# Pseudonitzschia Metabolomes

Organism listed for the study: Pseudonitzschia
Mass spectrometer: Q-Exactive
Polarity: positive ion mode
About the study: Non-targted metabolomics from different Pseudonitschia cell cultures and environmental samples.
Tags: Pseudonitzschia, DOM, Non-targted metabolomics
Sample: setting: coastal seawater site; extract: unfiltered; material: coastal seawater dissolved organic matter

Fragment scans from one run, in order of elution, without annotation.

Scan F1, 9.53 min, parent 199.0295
125.0024 : 100
106.9919 : 47
158.0029 : 46
176.0134 : 25
97.0076 : 20
148.0184 : 5
78.9971 : 4

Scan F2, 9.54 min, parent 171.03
148.0186 : 100
97.0077 : 76
130.0080 : 58
120.0237 : 47
78.9973 : 10

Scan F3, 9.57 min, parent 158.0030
125.0024 : 100
106.9918 : 47
97.0076 : 45
78.9971 : 11
148.0184 : 4

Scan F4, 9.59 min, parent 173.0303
150.0141 : 100
122.0192 : 68
132.0035 : 23
99.0032 : 12
173.0301 : 5

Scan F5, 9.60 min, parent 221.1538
221.1539 : 100
161.1326 : 36
133.1012 : 11
151.0755 : 7
119.0856 : 5
179.1432 : 5
203.1432 : 3
175.1482 : 3
174.9851 : 2
185.1326 : 2

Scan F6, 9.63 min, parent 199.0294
125.0024 : 100
158.0028 : 49
106.9919 : 46
176.0133 : 26
97.0076 : 19
148.0184 : 5
78.9971 : 4

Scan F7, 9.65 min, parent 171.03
148.0186 : 100
97.0077 : 73
130.0080 : 58
120.0237 : 46
78.9973 : 8

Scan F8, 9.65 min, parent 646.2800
518.3693 : 100
646.2795 : 17
104.1071 : 12
184.0735 : 4
192.1236 : 4

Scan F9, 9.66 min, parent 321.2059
145.1014 : 100
321.2056 : 76
229.1590 : 75
131.0857 : 72
211.1485 : 63
187.1482 : 43
133.1014 : 42
105.0701 : 41
119.0856 : 36
91.0544 : 35

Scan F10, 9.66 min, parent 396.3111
396.3122 : 100
378.3014 : 69
318.2797 : 23
360.2900 : 14
355.1880 : 8
81.0702 : 8
336.2892 : 8
95.0858 : 6
107.0856 : 6
133.1015 : 6

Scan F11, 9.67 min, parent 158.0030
125.0024 : 100
106.9919 : 47
97.0076 : 45
78.9972 : 10

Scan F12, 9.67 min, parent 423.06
151.0756 : 100
107.0858 : 93
95.0856 : 73
133.1016 : 72
145.1014 : 71
105.0700 : 69
93.0699 : 66
119.0856 : 65
81.0703 : 63
109.0648 : 56

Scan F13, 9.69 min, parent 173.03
150.0142 : 100
122.0192 : 68
132.0036 : 23
99.0033 : 12
173.0302 : 6

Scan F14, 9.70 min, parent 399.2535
91.0544 : 100
381.2435 : 30
131.0857 : 19
201.1276 : 15
115.0755 : 14
119.0857 : 13
151.0756 : 13
145.1014 : 12
211.1484 : 11
207.1385 : 10

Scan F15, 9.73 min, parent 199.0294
125.0024 : 100
158.0029 : 48
106.9919 : 45
176.0133 : 26
97.0076 : 19
148.0184 : 5

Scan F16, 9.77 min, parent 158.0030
125.0025 : 100
106.9919 : 46
97.0076 : 45
78.9972 : 10
148.0185 : 5

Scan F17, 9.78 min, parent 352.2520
334.2412 : 100
124.0064 : 71
352.2524 : 26
95.0856 : 15
252.2687 : 14
81.0701 : 13
109.1013 : 12
105.9958 : 11
83.0857 : 6
123.1169 : 5

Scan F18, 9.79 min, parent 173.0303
150.0141 : 100
122.0192 : 69
132.0035 : 23
99.0032 : 12
173.0301 : 6

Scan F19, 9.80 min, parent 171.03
148.0186 : 100
97.0077 : 75
130.0081 : 58
120.0237 : 47
78.9973 : 10

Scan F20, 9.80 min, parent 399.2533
381.2433 : 100
201.1277 : 46
151.0756 : 46
207.1381 : 33
173.0964 : 30
145.1014 : 26
95.0493 : 22
131.0857 : 18
173.1326 : 17
189.1276 : 16

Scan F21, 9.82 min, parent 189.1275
189.1275 : 100
171.1170 : 88
156.0936 : 36
159.1171 : 21
145.1013 : 14
166.0293 : 7
174.1041 : 5
147.1169 : 4
143.0857 : 4
148.0186 : 4

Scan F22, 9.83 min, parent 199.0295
125.0024 : 100
158.0029 : 47
106.9919 : 44
176.0134 : 26
97.0076 : 18
148.0185 : 5

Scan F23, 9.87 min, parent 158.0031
125.0024 : 100
97.0076 : 46
106.9919 : 45
78.9972 : 10
148.0185 : 5

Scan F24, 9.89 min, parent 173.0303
150.0142 : 100
122.0192 : 70
132.0035 : 24
99.0033 : 12
173.0301 : 6

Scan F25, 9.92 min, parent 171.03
148.0186 : 100
97.0077 : 74
130.0080 : 58
120.0237 : 47
78.9972 : 9

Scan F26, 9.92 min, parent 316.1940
215.1106 : 100
169.1048 : 95
232.1369 : 52
186.1313 : 24
149.0599 : 21
150.0633 : 19
106.0864 : 14
316.1974 : 13
88.0758 : 13
270.1898 : 11

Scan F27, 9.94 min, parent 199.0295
125.0025 : 100
158.0029 : 47
106.9919 : 44
176.0134 : 27
97.0076 : 19
148.0185 : 5
78.9972 : 4

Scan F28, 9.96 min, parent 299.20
171.1170 : 100
119.0857 : 88
189.1276 : 71
299.1990 : 70
157.1015 : 69
131.0857 : 54
143.0857 : 50
105.0700 : 48
147.1169 : 45
145.1013 : 43

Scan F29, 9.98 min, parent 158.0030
125.0024 : 100
97.0076 : 43
106.9919 : 42
78.9972 : 8
148.0184 : 5

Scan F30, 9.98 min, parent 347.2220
347.2212 : 100
213.1640 : 90
255.1744 : 53
171.1172 : 45
131.0857 : 44
227.1798 : 43
145.1015 : 39
159.1172 : 39
157.1015 : 38
237.1646 : 36

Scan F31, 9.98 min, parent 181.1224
181.1225 : 100
125.0599 : 38
163.1120 : 13
135.1169 : 12
107.0856 : 10
93.0700 : 9
145.1014 : 9
95.0856 : 8
116.9720 : 5
153.1276 : 5

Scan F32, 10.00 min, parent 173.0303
150.0141 : 100
122.0192 : 68
132.0035 : 24
99.0032 : 12
173.0301 : 6

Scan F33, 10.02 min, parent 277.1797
165.0549 : 100
147.0442 : 80
221.1176 : 49
137.0599 : 45
203.1068 : 21
259.1696 : 6
111.0442 : 6
81.0701 : 6
277.1803 : 6
89.0598 : 5

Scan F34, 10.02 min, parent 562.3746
104.1071 : 100
562.3751 : 76
132.1021 : 22
178.1076 : 6
86.0966 : 5

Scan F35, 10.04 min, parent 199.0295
125.0025 : 100
158.0030 : 47
106.9919 : 44
176.0135 : 28
97.0076 : 18
148.0186 : 5

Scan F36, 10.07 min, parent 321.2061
219.1384 : 100
321.2061 : 76
191.1433 : 30
97.0285 : 16
289.1794 : 10
165.0913 : 9
163.1119 : 7
205.1229 : 7
155.1069 : 6
303.1953 : 5

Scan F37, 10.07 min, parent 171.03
148.0186 : 100
97.0077 : 74
130.0081 : 56
120.0237 : 46
78.9973 : 9

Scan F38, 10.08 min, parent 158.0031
125.0025 : 100
97.0076 : 45
106.9919 : 42
78.9972 : 9
148.0185 : 6

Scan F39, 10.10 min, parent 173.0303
150.0142 : 100
122.0192 : 70
132.0036 : 24
99.0033 : 12
173.0301 : 6

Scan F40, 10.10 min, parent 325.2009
209.1175 : 100
237.1124 : 96
269.1383 : 21
293.1748 : 9
153.0549 : 8
191.1069 : 6
181.0497 : 5
111.0441 : 5
325.2032 : 4

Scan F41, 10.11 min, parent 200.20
125.0027 : 100
106.9921 : 38
159.0068 : 29
97.0078 : 21
177.0173 : 21
158.0032 : 19
126.0061 : 18
200.2011 : 17
176.0137 : 12
128.9509 : 7

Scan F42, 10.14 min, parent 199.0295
125.0025 : 100
158.0029 : 48
106.9919 : 43
176.0134 : 29
97.0076 : 19
148.0185 : 6
78.9972 : 4

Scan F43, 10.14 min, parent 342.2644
342.2645 : 100
142.1228 : 44
97.1013 : 40
292.2270 : 35
95.0856 : 34
81.0701 : 30
83.0857 : 25
310.2374 : 24
125.0962 : 23
93.0700 : 22

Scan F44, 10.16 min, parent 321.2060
321.2062 : 100
219.1384 : 84
191.1433 : 38
97.0285 : 21
289.1794 : 14
177.1277 : 6
129.0547 : 5
145.1015 : 4
121.1012 : 4
163.1120 : 4

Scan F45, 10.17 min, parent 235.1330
217.1228 : 100
235.1333 : 44
188.9732 : 22
206.9839 : 17
175.0755 : 13
95.0856 : 13
119.0858 : 10
175.1120 : 10
133.1013 : 9
81.0701 : 9

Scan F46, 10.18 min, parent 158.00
125.0025 : 100
97.0076 : 43
106.9919 : 40
78.9972 : 8
148.0185 : 6

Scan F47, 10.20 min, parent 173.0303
150.0142 : 100
122.0193 : 68
132.0036 : 23
99.0033 : 12
173.0302 : 6

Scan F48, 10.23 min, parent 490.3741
104.1071 : 100
490.3744 : 98
132.1021 : 23
178.1075 : 7

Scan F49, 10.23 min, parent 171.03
148.0186 : 100
97.0077 : 75
130.0081 : 55
120.0237 : 46
78.9973 : 8

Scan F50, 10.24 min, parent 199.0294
125.0025 : 100
158.0029 : 47
106.9919 : 43
176.0134 : 29
97.0076 : 18
148.0185 : 6

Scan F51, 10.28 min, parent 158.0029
125.0025 : 100
97.0077 : 44
106.9920 : 39
78.9972 : 8
148.0185 : 6

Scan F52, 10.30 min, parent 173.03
150.0142 : 100
122.0193 : 68
132.0036 : 22
99.0033 : 12
173.0302 : 6

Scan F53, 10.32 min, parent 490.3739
104.1070 : 100
490.3743 : 94
132.1020 : 20

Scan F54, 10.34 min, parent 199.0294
125.0025 : 100
158.0030 : 47
106.9919 : 42
176.0135 : 31
97.0076 : 18
148.0186 : 6

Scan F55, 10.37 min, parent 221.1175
161.0963 : 100
165.0549 : 70
221.1176 : 66
179.1069 : 55
203.1068 : 24
175.1120 : 23
137.0598 : 12
133.1013 : 4

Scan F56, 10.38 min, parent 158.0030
125.0025 : 100
97.0077 : 43
106.9920 : 39
78.9972 : 8
148.0185 : 7

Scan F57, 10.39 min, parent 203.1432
203.1433 : 100
185.1326 : 30
170.1092 : 11
157.1014 : 5
119.0856 : 3
161.1326 : 2
161.0963 : 2

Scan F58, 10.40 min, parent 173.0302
150.0142 : 100
122.0192 : 67
132.0036 : 21
99.0033 : 12
173.0302 : 7

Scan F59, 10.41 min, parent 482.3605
104.1071 : 100
482.3611 : 18
184.0735 : 14
86.0966 : 10
124.9999 : 7

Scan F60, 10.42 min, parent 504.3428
104.1071 : 100
445.2697 : 92
86.0966 : 19
146.9816 : 6
81.0701 : 5

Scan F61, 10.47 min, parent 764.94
509.1165 : 100
381.2041 : 35
184.0736 : 17
637.0290 : 9
215.1051 : 9
104.1073 : 9

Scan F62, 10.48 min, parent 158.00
125.0026 : 100
97.0077 : 44
106.9920 : 37
78.9973 : 7
148.0187 : 6

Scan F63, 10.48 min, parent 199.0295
125.0026 : 100
158.0031 : 46
106.9920 : 40
176.0136 : 31
97.0077 : 17
148.0186 : 6

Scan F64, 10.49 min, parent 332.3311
332.3314 : 100
91.0543 : 40
240.2689 : 25

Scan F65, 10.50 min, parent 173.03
150.0143 : 100
122.0193 : 65
132.0037 : 20
99.0033 : 11
173.0303 : 7

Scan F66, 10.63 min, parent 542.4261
89.0599 : 100
133.0861 : 62
85.1014 : 21
177.1125 : 17
525.3996 : 9
243.2320 : 7
371.2300 : 6
117.0910 : 6
87.0442 : 6
447.3476 : 6

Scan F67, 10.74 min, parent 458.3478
315.1805 : 100
89.0598 : 91
121.0649 : 83
133.0860 : 69
165.0913 : 61
209.1174 : 26
441.3212 : 25
291.2319 : 22
85.1014 : 22
247.2059 : 16

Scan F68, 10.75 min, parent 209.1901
209.1904 : 100
111.0806 : 11
97.0649 : 11
93.0700 : 6
95.0856 : 5
81.0702 : 4
107.0857 : 4
153.1276 : 4
83.0857 : 4
117.9596 : 3

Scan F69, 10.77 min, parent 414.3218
271.1541 : 100
121.0650 : 85
89.0599 : 55
165.0913 : 54
133.0860 : 29
99.0443 : 21
85.1014 : 16
397.2938 : 11
93.0701 : 10
209.1172 : 10

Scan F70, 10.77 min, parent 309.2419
277.2162 : 100
249.2214 : 32
231.2111 : 13
241.1953 : 8
179.1433 : 7
121.1013 : 6
259.2056 : 6
107.0857 : 6
95.0857 : 6
123.0806 : 6

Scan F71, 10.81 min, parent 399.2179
399.2164 : 100
159.0089 : 89
313.1805 : 73
315.1565 : 17
263.1986 : 7

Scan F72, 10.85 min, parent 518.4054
104.1071 : 100
518.4061 : 90
132.1021 : 19

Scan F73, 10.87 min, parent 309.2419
277.2163 : 100
133.1014 : 38
231.2110 : 35
259.2054 : 20
95.0857 : 18
147.1171 : 17
249.2217 : 16
161.1328 : 16
119.0858 : 15
109.1014 : 15

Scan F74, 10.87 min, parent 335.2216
219.1386 : 100
137.0598 : 40
303.1959 : 40
335.2220 : 34
247.1688 : 18
135.0806 : 14
205.1224 : 14
133.1013 : 12
107.0858 : 12
95.0856 : 12

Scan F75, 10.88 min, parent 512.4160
89.0599 : 100
133.0861 : 58
177.1125 : 19
85.1014 : 19
495.3900 : 13
327.2017 : 10
257.2476 : 7
117.0911 : 7
447.3490 : 5
301.2737 : 5

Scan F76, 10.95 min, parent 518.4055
518.4057 : 100
104.1071 : 89
132.1021 : 16

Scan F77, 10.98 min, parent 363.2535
289.2161 : 100
345.2430 : 61
163.0756 : 25
191.1068 : 15
175.1120 : 15
149.0963 : 13
245.1749 : 9
363.2538 : 8
317.2477 : 8
135.1169 : 8

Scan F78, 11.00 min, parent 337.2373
137.0599 : 100
305.2109 : 69
323.2217 : 33
337.2346 : 16
277.2163 : 16
81.0701 : 14
95.0857 : 13
111.0442 : 13
259.2058 : 12
109.1014 : 10

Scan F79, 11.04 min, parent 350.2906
117.0548 : 100
89.0598 : 27
151.0967 : 27
179.0917 : 21
85.1014 : 9
107.0704 : 6
87.0442 : 6
103.0755 : 5
133.0862 : 5
333.3005 : 4

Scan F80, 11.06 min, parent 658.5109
89.0599 : 100
133.0861 : 59
177.1124 : 20
85.1013 : 14
87.0441 : 9
117.0912 : 9
271.2636 : 8
447.3474 : 6
97.1013 : 4

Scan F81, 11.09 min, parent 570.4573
89.0598 : 100
133.0860 : 59
177.1124 : 17
90.0551 : 16
85.1014 : 15
553.4326 : 9
371.2285 : 8
117.0913 : 8
312.2530 : 6
97.1012 : 6

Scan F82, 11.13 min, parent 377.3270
89.0599 : 100
133.0861 : 36
195.1231 : 24
85.1014 : 16
177.1125 : 7
151.0968 : 7
107.0703 : 6
377.3267 : 6
359.2955 : 5

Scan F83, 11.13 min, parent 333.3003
89.0599 : 100
151.0968 : 32
85.1014 : 28
133.0861 : 19
107.0705 : 6

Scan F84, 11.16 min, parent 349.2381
317.2115 : 100
163.0757 : 64
261.1852 : 50
231.1595 : 44
135.1170 : 41
153.1277 : 25
191.1070 : 22
349.2372 : 20
175.1122 : 18
107.0857 : 18

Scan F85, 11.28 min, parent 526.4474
76.0397 : 100
298.2377 : 41
284.2231 : 24
121.1014 : 23
312.2528 : 22
97.1014 : 17
135.1169 : 16
109.1015 : 16
81.0702 : 15
316.2502 : 14

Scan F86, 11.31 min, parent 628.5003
89.0599 : 100
133.0861 : 61
177.1125 : 20
85.1014 : 18
447.3504 : 6
117.0913 : 6
285.2790 : 4

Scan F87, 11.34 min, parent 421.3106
421.3115 : 100
83.0858 : 53
237.1278 : 36
199.1122 : 34
265.1597 : 24
403.2990 : 23
281.1538 : 17
107.0858 : 12
227.1438 : 10
97.1013 : 9

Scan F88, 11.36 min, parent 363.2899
331.2633 : 100
303.2677 : 15
81.0703 : 6
163.1121 : 6
133.1017 : 6
107.0858 : 5
147.1167 : 5
119.0862 : 4

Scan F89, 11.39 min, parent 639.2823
565.2452 : 100
639.2853 : 76
465.2311 : 22
503.2452 : 20
607.2541 : 18
149.0964 : 8
580.2681 : 8
521.2559 : 7
480.2532 : 7
565.3315 : 5

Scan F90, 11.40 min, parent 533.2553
533.2561 : 100
515.2446 : 68
500.2223 : 11
505.2577 : 4

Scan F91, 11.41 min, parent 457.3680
327.2321 : 100
457.3737 : 72
201.1275 : 66
275.1643 : 57
83.0858 : 36
439.3602 : 35
215.1427 : 34
107.0856 : 32
299.2020 : 28
317.2104 : 28

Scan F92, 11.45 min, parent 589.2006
431.2777 : 100
461.2882 : 60
401.2672 : 36
589.2015 : 26
303.1931 : 12
447.2725 : 10
429.2620 : 9
267.1566 : 5
363.2134 : 4

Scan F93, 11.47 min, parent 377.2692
345.2433 : 100
289.2162 : 53
191.1070 : 52
163.0757 : 49
261.1851 : 41
135.1171 : 35
231.1596 : 33
153.1278 : 24
175.1122 : 23
377.2691 : 23

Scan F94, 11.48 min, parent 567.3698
277.1777 : 100
327.1604 : 62
567.3727 : 33

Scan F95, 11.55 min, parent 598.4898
89.0599 : 100
133.0862 : 60
177.1127 : 21
85.1014 : 14
581.4636 : 11
371.2302 : 7
97.1012 : 6
299.2950 : 6
117.0911 : 5
447.3473 : 4

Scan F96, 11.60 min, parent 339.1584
339.1563 : 100
142.9389 : 84

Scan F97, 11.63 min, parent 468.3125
144.0093 : 100
397.2755 : 36
468.3124 : 26
94.0265 : 22

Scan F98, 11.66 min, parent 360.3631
360.3636 : 100
91.0544 : 35
268.3002 : 21

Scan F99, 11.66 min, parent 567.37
226.9522 : 100
277.1774 : 66
158.9645 : 52
90.9768 : 46
327.1616 : 27

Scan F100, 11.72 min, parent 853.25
91.0576 : 100
355.0713 : 56
299.0613 : 55
356.0708 : 48
357.0698 : 46
285.0088 : 40
300.0638 : 35
358.0692 : 29
286.0096 : 29
359.0304 : 28
